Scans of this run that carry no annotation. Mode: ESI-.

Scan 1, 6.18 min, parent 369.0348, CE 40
178.991|52
185.001|28
205.008|39
216.988|96
218.865|37
225.015|27
240.988|29
244.984|83
252.987|24
264.990|100
268.980|24
280.980|23
284.997|51
288.985|29
305.006|24
308.987|23
328.987|54
348.988|54

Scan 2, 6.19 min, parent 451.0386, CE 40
190.992|23
219.010|43
226.992|56
228.989|27
240.989|73
246.998|79
267.008|61
278.984|61
287.013|48
306.981|100
307.018|50
326.983|48
327.024|29
341.985|22
342.979|17
346.991|44
367.000|22
418.959|20

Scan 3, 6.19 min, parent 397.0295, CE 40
90.932|63
146.922|56
185.001|52
192.929|61
205.008|49
212.996|56
233.003|90
240.988|100
252.983|54
253.010|45
268.984|65
272.991|48
288.987|61
290.985|64
316.988|81
336.988|84
356.986|81
376.993|71

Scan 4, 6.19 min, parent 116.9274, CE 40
99.925|18
100.925|2
116.928|100

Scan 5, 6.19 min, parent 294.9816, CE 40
68.994|18
92.994|12
140.995|20
158.977|18
178.992|32
190.992|12
206.987|31
214.992|30
226.991|27
228.988|27
230.985|70
234.980|20
235.004|26
254.983|100
255.010|12
266.985|32
274.990|67
294.981|56

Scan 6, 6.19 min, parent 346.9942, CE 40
116.995|13
178.992|12
190.992|20
202.992|19
214.993|11
218.269|24
218.987|21
222.999|19
238.992|28
240.988|52
247.001|10
259.002|17
266.985|29
278.984|49
286.991|29
306.983|81
326.990|51
346.996|100

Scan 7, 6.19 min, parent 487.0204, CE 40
68.994|16
92.995|13
216.990|17
221.058|19
221.083|23
226.991|17
228.988|23
238.992|14
252.989|25
290.987|22
302.985|100
322.992|79
338.988|19
342.997|43
363.004|38
406.994|17
447.002|17
467.002|19

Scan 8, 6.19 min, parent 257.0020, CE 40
92.995|11
116.927|19
140.994|19
161.001|8
168.989|9
176.995|9
178.991|6
188.996|18
190.992|10
192.989|7
196.984|6
197.002|11
209.002|10
216.989|100
218.215|15
225.006|5
228.988|23
236.995|59

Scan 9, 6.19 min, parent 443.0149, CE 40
102.956|75
112.984|45
202.993|45
214.992|45
222.999|60
226.993|50
230.987|45
240.989|69
250.994|64
270.998|47
278.987|42
290.985|46
298.997|75
314.987|49
318.979|48
382.999|49
402.994|69
422.991|100

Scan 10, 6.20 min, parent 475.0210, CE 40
112.985|100
135.044|60
202.993|33
203.031|52
214.993|46
216.989|30
226.993|36
242.987|34
246.998|36
267.006|43
290.990|61
300.990|34
302.985|40
310.995|50
326.986|39
414.994|32
434.992|31
455.004|47

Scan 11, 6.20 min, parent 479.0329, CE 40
152.995|33
206.897|47
224.788|32
226.992|87
238.993|37
240.990|68
246.999|92
264.990|56
268.984|32
274.885|36
274.994|97
290.987|45
294.999|100
302.985|38
315.004|77
335.012|63
355.020|34
438.993|36

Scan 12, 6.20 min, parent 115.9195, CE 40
99.925|52
100.924|1
115.920|100

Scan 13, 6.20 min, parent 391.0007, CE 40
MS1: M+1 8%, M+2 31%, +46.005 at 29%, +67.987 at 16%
116.994|7
178.992|9
214.993|6
216.989|42
221.886|8
242.987|7
262.992|9
264.989|9
266.986|100
286.992|50
290.990|7
302.983|16
307.000|21
310.995|7
330.978|19
350.986|16
370.989|19
390.996|41

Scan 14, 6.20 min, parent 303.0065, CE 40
92.994|14
116.995|12
154.992|10
166.992|22
178.992|23
194.986|15
198.998|20
202.992|13
214.992|27
216.989|67
219.007|12
223.001|15
235.001|17
242.983|24
254.985|34
262.991|38
282.977|100
284.973|12

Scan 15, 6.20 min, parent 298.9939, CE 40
79.956|100
98.955|43
116.994|12
150.988|21
166.992|9
190.992|17
210.999|9
218.987|16
219.042|9
228.989|8
230.984|10
232.984|11
238.993|29
259.002|19
266.963|15
278.983|69
282.995|47
298.992|73

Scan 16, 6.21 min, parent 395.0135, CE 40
102.948|38
146.938|32
190.928|29
202.992|39
218.987|24
222.999|25
226.993|26
227.201|100
238.994|24
240.988|49
250.993|53
268.982|38
270.999|41
306.976|30
314.983|54
334.989|37
354.988|49
374.995|57

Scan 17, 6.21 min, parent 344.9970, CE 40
173.001|14
190.992|31
200.996|16
214.992|16
218.986|25
221.004|23
228.988|38
238.991|18
240.986|22
256.981|54
264.988|100
276.988|28
278.983|21
285.001|53
296.996|14
304.986|76
324.989|76
344.998|85

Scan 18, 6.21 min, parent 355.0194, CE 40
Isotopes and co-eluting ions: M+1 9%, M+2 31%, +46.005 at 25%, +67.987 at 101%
92.994|23
154.991|24
178.992|23
190.992|63
204.989|60
210.998|100
226.992|31
228.988|51
231.005|91
247.001|24
251.013|44
266.984|55
270.982|41
274.993|43
294.981|31
314.990|64
334.993|51
355.014|56

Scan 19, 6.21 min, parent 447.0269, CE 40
146.961|50
174.955|100
214.993|47
234.998|39
242.944|40
242.987|28
252.989|23
255.006|27
256.983|18
262.992|57
283.000|81
298.993|31
303.007|31
323.016|37
338.984|17
343.017|24
406.995|28
427.006|25

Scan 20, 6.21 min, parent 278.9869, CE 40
92.994|9
96.959|14
116.995|12
130.991|12
140.994|7
152.995|7
180.989|13
190.992|31
192.989|24
207.080|8
210.999|15
218.987|29
230.986|10
231.005|8
235.076|8
238.993|49
259.002|37
278.987|100

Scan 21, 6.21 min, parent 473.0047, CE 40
200.880|22
214.992|20
221.003|16
240.989|35
245.003|20
252.988|22
260.995|16
276.988|21
278.986|20
328.981|83
348.991|46
368.993|18
372.990|16
392.986|33
412.999|17
432.998|25
453.001|38
473.005|100

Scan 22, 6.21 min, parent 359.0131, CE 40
92.994|18
202.992|10
204.989|9
230.987|8
240.989|7
250.993|15
252.988|9
254.986|100
268.945|8
268.985|7
271.002|7
274.992|28
278.984|18
290.984|26
298.993|18
318.985|29
338.992|19
342.961|16

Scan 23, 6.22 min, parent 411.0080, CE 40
206.897|100
214.993|46
218.874|40
218.987|51
222.999|39
226.993|42
238.994|42
246.999|45
264.990|40
266.989|47
274.884|90
286.998|40
302.985|94
310.996|52
330.985|76
350.984|66
370.990|71
390.995|87

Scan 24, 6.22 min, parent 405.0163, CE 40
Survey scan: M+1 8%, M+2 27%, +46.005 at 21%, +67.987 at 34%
92.994|6
190.992|7
204.989|6
228.990|6
240.989|100
252.990|6
254.986|8
260.995|63
276.985|10
278.987|8
281.002|62
301.009|26
304.982|11
321.018|9
324.990|14
344.996|17
365.002|14
385.001|12

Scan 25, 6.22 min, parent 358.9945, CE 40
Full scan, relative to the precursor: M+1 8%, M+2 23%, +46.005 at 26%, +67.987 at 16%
92.994|16
202.992|8
204.989|10
219.837|7
222.996|6
230.986|9
240.987|6
250.992|14
252.989|8
254.986|100
274.992|34
278.984|19
290.984|23
298.991|14
318.976|27
338.984|23
342.961|13
358.991|76

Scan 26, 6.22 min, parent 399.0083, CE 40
178.992|28
190.992|28
210.998|30
214.992|33
228.989|24
231.005|23
235.000|37
252.988|29
255.010|30
266.985|28
290.985|63
294.982|25
298.993|31
318.984|48
338.984|44
358.994|47
378.996|51
399.004|100

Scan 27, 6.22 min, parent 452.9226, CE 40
92.994|6
112.984|100
180.972|16
190.991|8
240.988|19
248.960|36
260.996|8
268.984|10
276.987|7
285.205|10
288.988|16
308.995|9
328.988|10
352.988|7
372.994|6
392.993|11
413.002|7
432.993|10

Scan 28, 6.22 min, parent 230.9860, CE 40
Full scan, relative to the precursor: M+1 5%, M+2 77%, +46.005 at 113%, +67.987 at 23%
68.994|12
92.995|7
99.924|5
116.994|27
140.995|20
142.992|5
154.992|12
163.039|5
166.992|4
171.005|8
182.987|22
183.006|7
190.992|77
202.992|8
210.981|27
210.999|65
218.982|13
230.986|100

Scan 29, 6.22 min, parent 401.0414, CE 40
190.992|29
217.009|28
228.989|100
237.015|33
248.995|49
252.987|26
256.984|100
264.987|28
266.985|26
276.990|84
292.979|29
296.996|70
300.986|27
317.006|26
320.989|29
340.981|71
360.988|49
380.992|61

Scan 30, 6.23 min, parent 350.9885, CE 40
140.995|16
178.992|39
206.987|25
214.992|17
216.989|34
226.993|41
240.988|25
242.986|17
244.983|25
246.999|51
250.993|17
262.992|14
266.986|17
290.985|100
302.984|22
310.993|53
330.998|48
350.988|100

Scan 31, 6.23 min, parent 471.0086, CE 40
78.958|55
92.995|28
112.985|58
115.920|29
130.944|51
198.932|31
226.992|35
238.991|31
240.990|43
266.987|32
278.986|36
326.991|55
346.993|30
350.989|31
410.987|42
431.006|32
451.009|38
471.004|100

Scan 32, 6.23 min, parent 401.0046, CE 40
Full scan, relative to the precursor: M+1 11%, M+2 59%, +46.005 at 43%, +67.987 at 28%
178.991|23
190.992|33
197.002|26
217.009|28
228.989|100
237.015|26
248.995|42
252.987|27
256.984|88
264.988|34
276.990|81
290.984|24
292.980|27
296.996|73
317.006|31
340.981|56
360.988|42
380.992|50

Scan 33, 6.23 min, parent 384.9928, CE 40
112.984|100
116.995|6
180.972|13
216.988|10
219.069|11
228.989|6
240.988|28
248.960|10
260.995|15
264.987|7
276.986|10
278.984|12
281.004|14
304.981|9
316.986|6
324.989|15
344.983|11
364.981|15

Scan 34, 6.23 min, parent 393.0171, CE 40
92.995|39
178.992|41
216.990|34
218.092|43
218.119|73
228.990|40
240.988|72
264.988|100
268.985|40
285.000|49
288.991|36
292.980|72
304.988|38
312.990|97
324.994|49
332.995|77
352.992|81
372.993|95

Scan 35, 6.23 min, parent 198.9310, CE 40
81.070|47
92.995|6
100.932|21
104.994|7
115.919|100
116.919|5
127.075|7
127.111|4
128.995|7
130.943|38
132.989|21
142.991|5
153.055|46
155.107|3
170.987|9
178.992|63
181.123|4
197.045|5

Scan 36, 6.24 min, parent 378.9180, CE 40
68.994|10
112.985|10
146.960|47
174.955|100
202.992|13
214.992|9
222.999|8
240.988|12
242.943|22
250.990|14
252.987|12
268.982|11
278.983|10
290.985|37
298.991|16
318.984|35
338.991|23
358.995|24

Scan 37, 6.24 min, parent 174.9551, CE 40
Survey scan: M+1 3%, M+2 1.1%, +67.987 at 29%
102.970|1
116.927|4
118.965|35
132.981|1
146.932|1
146.960|100
146.995|1
154.992|5
160.976|5
174.955|14

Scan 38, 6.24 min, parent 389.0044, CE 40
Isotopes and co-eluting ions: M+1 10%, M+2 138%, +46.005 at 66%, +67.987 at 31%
68.994|22
92.994|23
152.995|21
178.992|23
214.993|22
216.989|39
244.980|28
252.988|36
264.986|30
280.980|28
284.997|18
288.987|22
300.989|29
304.985|18
328.981|53
348.989|50
368.990|38
388.999|100

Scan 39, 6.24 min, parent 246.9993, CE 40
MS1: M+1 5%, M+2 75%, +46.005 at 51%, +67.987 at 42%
68.995|4
78.958|9
110.975|5
116.927|10
128.994|7
130.991|37
132.990|3
140.994|17
159.004|3
176.996|5
178.992|52
179.070|8
180.989|14
198.998|27
200.881|4
206.987|42
226.993|54
247.002|100

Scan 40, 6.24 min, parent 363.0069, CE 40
158.977|24
190.992|25
214.992|20
218.986|17
226.993|17
228.988|36
235.000|17
238.993|28
252.989|17
256.983|41
259.000|16
262.994|26
266.985|20
274.993|18
283.001|30
302.984|100
322.992|75
342.995|60

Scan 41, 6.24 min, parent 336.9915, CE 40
116.995|26
166.991|18
190.992|17
193.008|18
204.989|32
218.829|28
228.988|41
232.983|37
240.989|34
248.997|17
252.988|24
256.981|45
266.986|34
268.981|38
276.988|55
296.995|45
316.987|85
336.994|100

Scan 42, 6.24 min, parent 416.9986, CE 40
135.044|53
216.989|46
221.244|37
228.988|53
240.987|40
248.997|34
252.988|100
272.996|86
288.987|38
290.983|55
293.001|41
313.012|38
316.982|35
336.990|44
356.986|55
376.992|44
396.998|60
417.002|96

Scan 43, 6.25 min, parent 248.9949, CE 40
92.995|3
112.984|100
116.994|6
140.995|3
154.991|4
161.001|2
168.989|2
178.992|6
180.973|3
180.991|2
182.987|6
188.996|6
198.998|2
200.996|3
209.003|6
220.983|2
228.988|38
248.997|36

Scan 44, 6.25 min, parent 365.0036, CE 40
190.993|50
200.996|40
221.003|53
228.988|77
240.986|66
256.981|96
260.992|39
264.988|95
276.988|86
278.984|73
284.980|45
285.002|62
296.995|41
304.987|96
316.980|38
324.994|100
344.983|64
345.017|58

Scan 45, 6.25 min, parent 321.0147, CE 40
92.994|23
116.927|47
116.995|25
166.991|23
204.989|28
212.996|17
214.992|18
216.989|75
232.981|31
236.995|43
240.988|100
252.988|72
254.985|35
260.999|59
272.997|25
280.985|52
281.006|31
300.987|82

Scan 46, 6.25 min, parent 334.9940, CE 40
115.919|20
130.943|25
178.992|26
186.998|16
190.992|27
210.998|26
216.989|22
226.992|26
228.988|65
231.008|18
244.982|17
247.001|21
254.984|17
266.985|66
274.992|32
294.976|77
314.984|97
334.994|100

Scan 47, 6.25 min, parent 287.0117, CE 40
92.994|4
116.995|9
140.995|9
154.991|7
170.987|6
176.996|4
178.992|18
190.992|7
192.988|4
198.998|8
206.987|14
216.989|29
218.986|10
220.983|7
226.992|28
238.992|6
247.000|26
266.984|100

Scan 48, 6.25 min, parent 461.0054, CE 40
78.958|72
220.265|33
222.998|25
229.010|29
240.989|54
252.989|27
257.003|45
264.989|40
268.985|50
290.986|25
316.984|28
332.997|28
336.991|30
360.994|31
380.992|45
400.997|30
440.987|30
461.008|100

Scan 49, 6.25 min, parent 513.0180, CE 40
78.958|66
112.984|54
152.995|70
226.994|53
252.990|98
264.990|95
280.982|70
284.997|100
288.986|86
290.986|54
300.990|75
302.986|54
305.000|60
308.995|64
349.002|69
408.994|61
473.008|72
493.014|75

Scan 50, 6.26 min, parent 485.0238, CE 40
78.958|26
92.994|29
216.989|28
220.087|100
228.988|33
252.989|61
255.005|25
266.987|32
272.993|38
280.983|34
287.220|33
290.986|37
300.993|56
320.997|44
340.987|48
360.994|26
444.996|26
465.005|39

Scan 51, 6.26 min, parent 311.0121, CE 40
118.965|8
146.960|50
174.955|100
178.992|10
202.992|20
204.989|12
216.989|8
223.000|15
230.986|15
240.988|17
242.944|7
242.983|8
244.983|7
250.993|29
262.991|7
270.978|6
271.005|22
290.982|57

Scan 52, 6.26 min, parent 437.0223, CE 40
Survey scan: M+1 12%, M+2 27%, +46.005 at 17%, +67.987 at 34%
216.990|13
252.989|90
264.990|14
266.987|23
268.235|22
270.923|29
272.995|100
288.991|15
290.988|14
293.002|67
313.009|61
316.987|17
333.013|17
336.991|21
356.989|17
377.001|17
417.003|19
418.959|79

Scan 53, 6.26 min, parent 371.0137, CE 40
92.994|33
143.106|39
178.992|42
214.991|34
216.989|50
226.992|48
240.987|28
242.984|28
246.999|38
262.991|31
264.989|39
266.983|85
286.991|36
290.984|100
302.984|69
310.993|63
330.988|69
350.994|71

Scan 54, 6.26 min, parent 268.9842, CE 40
68.994|14
116.994|14
140.995|6
152.995|7
154.991|24
172.885|9
178.992|13
182.986|12
188.995|11
200.880|13
200.996|10
204.988|15
209.003|14
220.983|21
228.988|100
240.989|19
248.997|77
268.984|95

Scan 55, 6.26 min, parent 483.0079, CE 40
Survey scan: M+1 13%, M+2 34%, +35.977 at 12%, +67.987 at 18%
220.104|36
238.992|55
240.989|33
252.989|52
258.998|50
268.983|22
279.006|61
285.206|37
290.985|100
299.015|47
318.979|79
319.016|21
338.987|67
339.027|22
358.990|52
379.002|42
463.014|29
483.006|39

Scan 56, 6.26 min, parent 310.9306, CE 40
68.995|8
118.965|8
146.960|49
174.955|100
178.992|11
202.992|20
204.989|12
216.989|7
223.000|14
230.986|10
240.988|16
242.944|8
242.983|7
244.982|6
250.993|27
262.990|7
271.004|23
290.982|55

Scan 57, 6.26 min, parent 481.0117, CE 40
78.958|25
92.994|31
202.992|28
222.999|24
240.988|57
252.989|40
253.218|32
268.984|44
272.996|44
276.986|59
290.987|34
296.997|61
317.003|36
337.005|34
377.004|35
400.990|27
461.004|24
481.008|100

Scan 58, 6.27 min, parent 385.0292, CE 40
92.995|5
112.984|100
180.972|15
190.992|7
216.988|6
228.987|6
236.994|6
240.988|23
248.960|12
260.997|12
276.986|9
278.984|12
281.004|11
296.998|6
304.987|11
324.989|13
344.985|10
364.992|13

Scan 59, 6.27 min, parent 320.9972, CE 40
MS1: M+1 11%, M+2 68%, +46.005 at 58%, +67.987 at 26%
92.994|24
116.927|52
116.994|24
166.991|25
204.989|26
212.996|20
216.989|68
232.981|32
236.995|40
240.988|100
252.988|74
254.986|39
260.998|60
272.996|28
280.984|56
281.006|39
300.987|77
320.995|99

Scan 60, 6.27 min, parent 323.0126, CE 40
92.995|21
116.995|17
154.991|22
166.992|19
178.992|44
192.989|55
198.999|35
214.992|41
216.989|85
219.005|30
235.000|29
242.985|36
254.984|45
258.979|17
262.993|62
282.981|89
283.004|27
302.981|100

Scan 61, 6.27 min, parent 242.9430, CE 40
92.994|18
116.994|8
118.965|17
128.995|9
146.960|75
156.989|4
166.992|9
174.955|100
182.985|4
183.004|5
194.987|16
202.991|25
203.011|4
214.991|4
220.893|4
222.980|11
223.001|19
223.019|4

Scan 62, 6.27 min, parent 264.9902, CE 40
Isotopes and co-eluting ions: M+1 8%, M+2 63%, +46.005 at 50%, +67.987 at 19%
68.994|4
78.958|5
112.984|3
116.994|5
128.994|7
156.989|2
166.992|3
176.996|6
178.992|27
194.987|6
197.002|5
204.989|6
205.011|3
214.993|3
216.989|52
224.995|9
244.982|49
264.989|100

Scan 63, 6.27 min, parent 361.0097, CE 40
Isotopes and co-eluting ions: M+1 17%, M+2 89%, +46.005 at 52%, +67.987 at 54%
68.994|38
92.994|14
112.984|27
214.992|22
216.988|22
221.035|15
228.989|17
252.988|94
254.987|16
260.998|13
272.998|33
276.991|15
280.982|81
290.987|19
292.981|25
300.988|100
320.996|74
340.992|70

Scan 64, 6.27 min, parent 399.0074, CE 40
178.992|33
210.999|36
214.992|44
219.781|42
228.988|40
231.008|35
234.999|57
240.989|33
250.990|38
252.987|47
255.008|54
266.984|43
290.984|92
298.993|34
318.977|100
338.984|90
358.994|67
378.995|76

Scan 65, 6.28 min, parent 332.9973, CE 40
116.994|19
178.992|45
206.987|19
216.989|52
224.997|19
226.993|21
228.987|26
229.009|19
244.982|41
248.993|20
252.988|69
264.989|61
266.985|37
273.000|65
284.995|17
292.987|68
312.994|59
332.998|100

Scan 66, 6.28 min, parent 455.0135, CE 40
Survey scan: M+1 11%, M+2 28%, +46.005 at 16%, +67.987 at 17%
78.958|7
214.992|8
222.999|8
240.988|27
260.996|9
287.223|9
290.986|100
310.993|54
326.988|11
328.984|8
330.999|53
346.995|7
351.004|19
354.985|10
374.989|13
394.998|10
414.994|10
435.000|11

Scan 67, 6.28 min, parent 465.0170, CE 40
74.065|1
78.958|5
110.984|2
167.011|2
185.021|2
252.988|4
267.232|7
268.238|1
272.996|2
280.984|4
295.264|25
296.268|100
297.271|10
300.988|4
320.997|3
341.005|2
364.988|1
384.994|1

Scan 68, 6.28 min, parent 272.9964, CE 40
116.995|20
140.995|7
164.995|6
166.992|20
178.992|8
185.001|13
202.993|7
204.989|27
205.008|9
212.996|12
216.989|9
222.998|7
224.995|6
232.984|62
233.004|12
244.982|9
252.988|78
272.996|100

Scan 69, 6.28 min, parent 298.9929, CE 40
79.956|88
98.955|34
116.995|16
150.988|12
190.992|20
202.992|10
204.988|10
210.998|10
218.987|21
228.989|10
230.983|9
232.983|13
238.993|36
250.992|9
259.001|26
278.983|100
282.995|33
298.992|96

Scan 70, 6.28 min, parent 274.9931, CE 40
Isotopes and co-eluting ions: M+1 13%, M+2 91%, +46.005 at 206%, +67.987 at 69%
68.994|7
92.994|20
138.910|10
140.995|13
156.920|8
166.992|5
178.992|15
194.987|5
198.998|4
204.989|6
206.897|26
206.987|20
214.992|25
226.993|17
234.980|11
235.003|18
254.984|100
274.990|60

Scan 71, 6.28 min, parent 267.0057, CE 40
81.069|11
100.932|9
115.919|34
116.995|30
130.943|28
140.995|29
153.055|12
176.996|12
178.992|71
190.990|16
198.998|34
199.133|27
206.985|56
207.005|10
216.989|100
218.986|20
226.993|100
247.000|98

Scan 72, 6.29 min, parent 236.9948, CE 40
92.994|19
104.995|4
140.995|5
141.091|4
142.991|8
166.992|5
169.122|65
170.986|11
176.996|11
188.996|8
189.089|5
197.002|12
205.085|4
208.983|10
209.115|23
216.989|100
223.094|7
236.998|76

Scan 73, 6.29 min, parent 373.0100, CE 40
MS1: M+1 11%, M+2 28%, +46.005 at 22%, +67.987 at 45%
178.992|14
192.989|8
198.998|8
216.988|17
224.995|8
228.989|100
237.110|49
248.995|75
264.988|33
266.986|27
269.003|54
284.997|9
289.011|20
292.982|29
305.099|14
312.987|31
332.997|33
352.983|31

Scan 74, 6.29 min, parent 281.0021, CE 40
96.959|10
116.995|21
128.995|10
144.990|8
164.996|9
166.991|16
180.989|8
190.993|9
194.987|13
200.996|10
204.989|19
221.003|13
232.982|23
240.988|100
252.988|8
260.977|19
260.997|42
281.005|60

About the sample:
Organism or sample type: Edwardsiella tarda
Acquired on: Agilent 6470A
Treatment: exogenous L-arginine
Medium: M9 minimal medium
Strain: ATCC 15947
Time: 5 h
Material: Bacterial cells
Run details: sample source: Wild-type
Title: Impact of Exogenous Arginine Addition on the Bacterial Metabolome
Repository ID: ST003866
